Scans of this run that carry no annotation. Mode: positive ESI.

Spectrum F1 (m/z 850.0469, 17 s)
850.0485 160
810.0186 48
808.9985 174
808.0008 999
675.9753 76
339.9417 42
248.9180 47
234.9660 53

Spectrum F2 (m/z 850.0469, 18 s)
850.0489 217
810.0073 53
809.0088 317
808.0001 999
695.9817 40
675.9841 80
563.9638 48
543.9551 60
451.9577 52
359.9458 43
245.9352 81
243.9421 57
227.9262 60

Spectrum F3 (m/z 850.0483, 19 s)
850.0450 123
809.0054 280
807.9968 999
675.9819 128
245.9387 96
175.9874 71
166.9303 64

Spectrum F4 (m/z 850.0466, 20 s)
850.0410 129
809.0065 233
808.0037 999
675.9818 54
563.9600 49
543.9653 49
320.9156 43
319.9299 53
245.9343 72
227.9285 49
155.9858 41

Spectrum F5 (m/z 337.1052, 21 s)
337.1040 999
310.9354 99
303.2227 109
302.0660 83
287.7770 135
277.2194 86
265.1974 90
244.9544 253
238.0877 112
236.9411 106
228.1110 90
223.0489 51
219.0335 93
218.8666 90
181.0818 90
160.9681 83
149.0563 122
85.1015 131
80.9494 106

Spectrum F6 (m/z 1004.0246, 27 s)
946.0114 55
944.9767 204
944.4949 49
943.9882 999
943.8135 54
862.0023 55
770.4196 92
677.9708 52
626.1995 58
608.7548 52
597.6918 49
555.7350 41
548.3730 46
516.8648 71
496.7449 48
454.9418 58
427.8712 46
420.8417 43
413.9110 57
383.8037 43
190.9196 55
170.9057 52

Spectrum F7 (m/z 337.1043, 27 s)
328.4071 229
328.0035 687
321.1639 708
318.9141 708
315.1071 375
281.1056 333
275.9047 708
266.9721 583
260.8554 749
245.9980 687
243.0620 562
239.0249 500
234.7887 458
233.0099 666
229.0594 395
218.9173 416
218.8647 625
205.8475 999
194.9729 916
189.8834 541
181.0858 854
180.0891 916
127.8884 416

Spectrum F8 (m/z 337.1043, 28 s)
337.1050 999
313.9667 142
310.0398 127
309.9737 127
281.1636 79
281.0467 90
271.0584 64
261.1448 90
258.9258 101
249.0442 86
244.9279 142
240.9079 183
238.1166 138
231.0460 109
230.8897 105
230.8624 127
220.9630 94
207.8761 135
168.9881 120
151.0118 187
136.9340 131

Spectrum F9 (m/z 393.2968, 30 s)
393.2961 999
367.9126 120
366.0118 77
348.1907 85
347.1807 120
346.0393 42
330.8390 89
327.1637 73
325.1645 58
323.0668 139
321.0381 66
308.9820 85
303.0375 100
292.9008 66
282.9507 89
249.9245 42
246.9328 96
244.8532 62
229.1071 116
223.9328 158
218.0276 104
195.1270 120
167.0320 139

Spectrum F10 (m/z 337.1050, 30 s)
337.1038 999
335.1822 147
308.8614 88
303.1933 122
287.1601 82
285.7844 91
250.9341 71
249.0312 85
246.0636 82
244.8653 91
234.9413 37
227.0340 74
198.8733 59
198.0914 68
181.9441 82
174.9888 91
174.9647 130
165.0482 88
140.9737 51
137.0515 37

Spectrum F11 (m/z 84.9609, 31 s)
85.0841 106
84.9609 999
84.0829 196

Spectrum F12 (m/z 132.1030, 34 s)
132.1032 444
126.9991 45
112.0294 46
102.9711 48
101.9962 42
96.9409 52
95.0176 41
93.0207 41
86.9688 48
86.0980 999
86.0757 58
85.9425 44
84.9615 603

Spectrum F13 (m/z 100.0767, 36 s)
100.0768 999
97.0105 115

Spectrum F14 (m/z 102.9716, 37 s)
102.9699 105
97.1348 80
97.0270 181
97.0171 156
93.0198 170
88.0212 159
85.0309 83
84.9610 999
79.0200 257

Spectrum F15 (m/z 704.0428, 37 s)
647.0193 52
646.0317 44
645.0027 234
644.0135 999
629.8022 42
596.8825 42
590.7056 42
576.8555 49
569.3469 60
562.8398 66
556.3463 58
535.8328 45
527.0076 49
509.3432 54
446.7098 54
445.8450 47
444.3893 58
444.1127 54
426.9186 52
415.1614 60
314.8632 41
86.0963 52

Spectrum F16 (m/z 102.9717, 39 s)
102.9698 92
100.0179 116
97.9718 63
88.0234 517
86.9639 135
84.9611 999
84.9376 72

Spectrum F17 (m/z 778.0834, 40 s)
778.0847 112
771.9675 138
767.1007 120
736.0455 392
731.9699 94
710.4823 183
693.9921 999
676.0032 112
675.6031 112
658.8537 116
642.7536 165
642.2134 107
579.9738 94
563.7649 138
548.7749 129
483.2697 192
476.5591 214
469.9692 187
407.3473 107
402.9914 125
402.0234 152
373.8687 143
357.9454 112
306.9405 116
286.9734 156
265.0448 196
256.9660 116
248.9127 134
226.9192 183
225.9339 161
215.9691 161
184.9623 156
167.9394 89
150.9672 152
143.0539 143
81.9674 147

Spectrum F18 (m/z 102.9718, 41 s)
97.0232 107
88.0253 246
85.9676 107
84.9608 999

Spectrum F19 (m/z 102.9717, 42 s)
88.0254 197
84.9604 999
79.0187 110

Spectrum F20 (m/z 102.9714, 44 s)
100.0291 112
88.0259 410
84.9605 999

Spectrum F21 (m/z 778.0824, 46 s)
768.0046 99
737.0389 214
736.0547 650
703.8589 103
701.6251 107
694.9857 148
693.9915 999
668.6518 90
661.7858 123
656.7006 181
625.8138 156
622.3354 218
622.0426 243
616.7435 140
606.7535 119
599.3839 103
590.7966 173
580.7356 95
569.2738 136
568.1735 197
559.4762 234
489.7596 119
477.7489 99
474.9332 99
416.4368 140
409.9385 111
403.8226 90
356.9541 144
352.8775 103
292.9878 115
287.9051 164
271.9210 169
266.9337 169
223.9779 144
157.0834 111
140.9701 123

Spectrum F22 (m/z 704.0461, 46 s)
700.9572 67
669.9702 62
647.0211 58
645.0141 343
644.0097 999
643.8907 145
622.0078 65
604.0433 54
602.0451 152
567.7489 71
545.1005 56
539.8244 134
516.0963 47
501.8389 58
459.1539 76
444.9033 85
426.8931 54
416.8554 96
414.9554 80
377.0235 65
371.8882 74
337.1027 100
335.2586 89
296.9493 105
275.8614 65
272.8384 80
223.9220 94
176.0293 58

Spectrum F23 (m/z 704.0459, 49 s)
664.0850 47
659.1857 62
654.8360 74
650.6820 58
646.2401 60
645.9985 64
645.6762 68
645.0143 282
644.0119 999
629.1646 80
613.6079 45
612.1513 74
609.9960 91
604.7683 91
603.0456 122
589.7815 70
588.8146 60
579.9866 47
573.7893 45
563.0280 66
538.3476 76
536.9556 58
531.7501 72
502.8492 72
489.1299 58
472.1867 56
461.6510 70
393.9699 64
392.3414 76
387.3984 66
374.7347 80
314.9467 51
302.9408 82
157.9993 66
86.0961 159

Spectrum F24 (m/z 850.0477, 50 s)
850.0377 108
845.1711 50
810.0179 42
808.9961 310
807.9971 999
790.9966 52
664.8146 73
662.7904 61
662.2377 74
661.8551 42
657.9094 57
655.9694 110
635.9756 50
603.7105 61
566.8928 44
564.8709 50
543.9680 42
501.7779 65
482.0153 44
451.9572 74
428.8060 52
391.9356 44
363.9333 73
348.9756 65
339.9415 52
319.9261 61
287.9995 57
248.9245 52
245.9310 42
235.9710 45
227.9599 89
227.9339 87
227.9004 53
208.9640 60
206.9111 76
175.9949 49

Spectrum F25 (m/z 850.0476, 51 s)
850.0364 194
810.0026 96
808.9937 128
808.0045 999
770.1481 83
761.3821 43
675.9796 98
665.0469 48
650.0171 51
644.0012 47
563.9634 72
543.9570 43
514.0242 62
454.7206 51
411.9397 80
355.9654 74
335.8807 66
319.9336 67
299.9229 127
288.9272 55
266.9118 56
247.9345 69
245.9361 45
237.8223 74
231.9636 47
227.9240 194
225.1146 44
167.0253 41
155.9760 41
115.0398 44

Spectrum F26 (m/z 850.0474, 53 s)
850.0432 110
809.0085 162
808.0041 999
676.9838 51
675.9764 103
591.3362 51
583.9610 54
581.8047 50
580.0494 81
563.9562 55
543.9576 61
541.9706 65
523.9628 55
439.9912 61
431.9559 55
381.9449 78
357.9461 57
319.9333 48
299.9854 54
299.9251 88
298.9125 48
271.9483 59
254.9171 52
251.9320 48
248.9082 50
246.9159 59
243.9407 63
237.9550 48
230.9219 63
229.9208 45
228.9159 48
225.9811 50
219.0032 59
202.9976 46
185.9465 48
155.9817 54

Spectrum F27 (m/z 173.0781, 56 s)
173.0797 472
167.9888 108
162.9582 69
162.0056 55
158.0587 74
154.9685 84
153.9619 105
151.9397 97
149.0116 90
145.9831 76
145.0090 76
144.9666 105
143.9956 137
136.9415 84
130.0515 71
128.9490 95
128.9322 116
126.9376 111
125.9863 324
118.9382 74
114.1298 79
113.9405 153
112.0898 108
109.9604 76
102.9678 155
85.9690 119
84.9606 999

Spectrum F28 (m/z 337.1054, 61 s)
337.1078 999
335.1938 139
333.2129 113
291.1924 101
282.8412 139
273.0009 101
266.9505 124
266.0164 113
261.0340 41
248.9607 154
248.9022 60
206.8783 113
192.8815 83
183.0321 180
179.0118 124
127.8687 124
96.0549 124

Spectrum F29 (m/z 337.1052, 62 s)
337.1030 999
335.2116 94
308.8919 177
293.1445 160
291.0348 69
277.2128 76
270.0138 97
263.9109 128
263.8600 111
263.0009 69
246.9049 118
239.0153 90
233.9118 153
220.9179 73
188.9532 80
173.0143 149
155.0001 80
153.0562 104
151.0040 125
109.1095 125
100.1302 128

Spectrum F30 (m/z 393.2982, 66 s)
393.2938 999
388.9489 51
370.2032 126
356.1248 126
355.8958 122
354.9076 177
348.1954 51
338.0393 55
336.6597 51
333.9265 143
311.1516 101
302.9390 118
283.0856 126
245.9064 84
244.8784 135
230.9126 101
201.8359 97
163.8619 105
149.0231 295
131.0024 135

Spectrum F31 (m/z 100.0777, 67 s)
100.0765 999
90.9512 90
82.0315 70
80.9915 51

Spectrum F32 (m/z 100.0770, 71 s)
100.0759 999
78.9976 72

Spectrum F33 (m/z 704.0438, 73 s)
646.0120 106
645.0084 208
644.0170 999
642.6885 49
630.7705 58
602.0226 56
576.2619 70
496.3846 53
416.9194 56
415.2810 62
393.9654 51
393.7186 49
364.9888 63
356.8850 77
343.0009 72
266.9096 46
90.9782 48

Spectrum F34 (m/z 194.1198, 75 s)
194.1172 999
183.0507 80
174.9928 109
169.9605 136
167.9813 96
166.9879 307
166.9482 69
164.9904 118
164.0612 102
156.9587 73
151.9559 67
149.9521 100
148.9877 80
148.9733 58
146.9985 174
146.9373 60
136.9487 82
135.0470 113
134.9431 120
130.9677 158
128.9354 87
118.9582 45
116.9651 134
110.9237 67
109.9628 87
107.9595 162
90.9491 53
88.9539 73
84.9584 196

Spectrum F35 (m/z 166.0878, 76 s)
166.0873 307
163.0181 44
162.0032 42
157.0540 121
149.9572 48
149.0603 61
149.0468 63
148.9836 86
146.9347 44
136.9541 307
131.0464 69
130.9655 263
125.9847 58
123.9672 44
121.9693 71
121.0918 92
120.9647 58
120.0817 340
120.0141 71
118.9420 446
105.9641 60
100.9389 56
97.9602 60
97.0303 86
93.0731 79
88.9517 65
85.0636 77
84.9617 999

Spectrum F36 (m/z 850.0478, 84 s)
850.0562 178
810.0112 56
809.0071 368
808.0006 999
706.8007 82
695.9894 117
675.9852 143
655.9450 104
622.0142 61
607.7995 54
583.9709 97
565.8707 59
543.9835 61
543.9520 67
542.9811 54
454.9585 52
449.9870 63
432.9258 56
422.6842 52
359.9490 108
353.9521 56
339.9460 80
325.9752 100
317.9661 80
311.9366 95
299.9337 69
298.1150 87
236.9601 78
228.9092 85
227.9293 160
216.9588 74
207.9207 104
198.0008 69
187.9469 85
155.1121 76
125.9965 87

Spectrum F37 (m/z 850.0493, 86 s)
850.0441 210
845.9823 65
810.0026 79
809.0014 164
808.0078 999
676.9749 44
675.9836 69
656.6049 61
625.6828 43
622.0364 47
620.7569 47
586.7007 41
585.4839 44
564.6844 49
563.9719 57
543.9512 41
484.7269 67
441.1470 40
403.9500 45
360.9524 53
359.9372 45
346.8228 45
345.1254 65
320.9196 61
319.9354 47
316.8996 43
289.9222 43
272.9824 51
260.0053 60
248.9123 41
245.9353 137
227.9320 57
185.9483 44
175.9915 49
164.9602 49
83.0263 55

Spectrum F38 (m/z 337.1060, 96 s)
337.1039 999
335.2187 92
333.0215 77
327.2148 66
308.8933 118
276.0703 103
271.0272 70
257.9658 140
249.0620 140
237.1454 41
237.0042 221
214.8866 66
187.0249 122
156.8921 92
151.0072 111
149.0170 118

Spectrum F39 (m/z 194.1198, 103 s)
194.1168 999
183.0228 99
182.1071 122
178.9635 105
177.0074 79
175.9401 82
174.9821 93
174.9607 105
169.9617 102
167.9653 93
167.0317 186
166.9857 387
166.0012 122
165.0183 108
164.9834 367
164.9478 189
159.9727 108
154.9590 82
153.9429 175
151.9517 218
150.9848 73
149.9553 166
148.9784 352
146.9411 114
142.9857 122
135.0432 417
134.8887 105
130.9689 320
129.9916 70
128.9853 102
118.9440 245
117.9670 99
110.9650 105
107.9613 76
100.9957 169
84.9605 582

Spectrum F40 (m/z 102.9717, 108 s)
85.0674 50
85.0312 81
84.9607 999

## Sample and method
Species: Mus musculus
MS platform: maXis 4G
Study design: Plasma from portal vein and peripheral blood of germ-free and specific-pathogen-free mice was profiled to see how the gut microbiota shapes circulating metabolites such as bile acids. Each sample was run undiluted and at 10x dilution.
Setting: specific-pathogen-free
Material: peripheral blood plasma
Extract: methanol
Dose: 10x dilution
Title: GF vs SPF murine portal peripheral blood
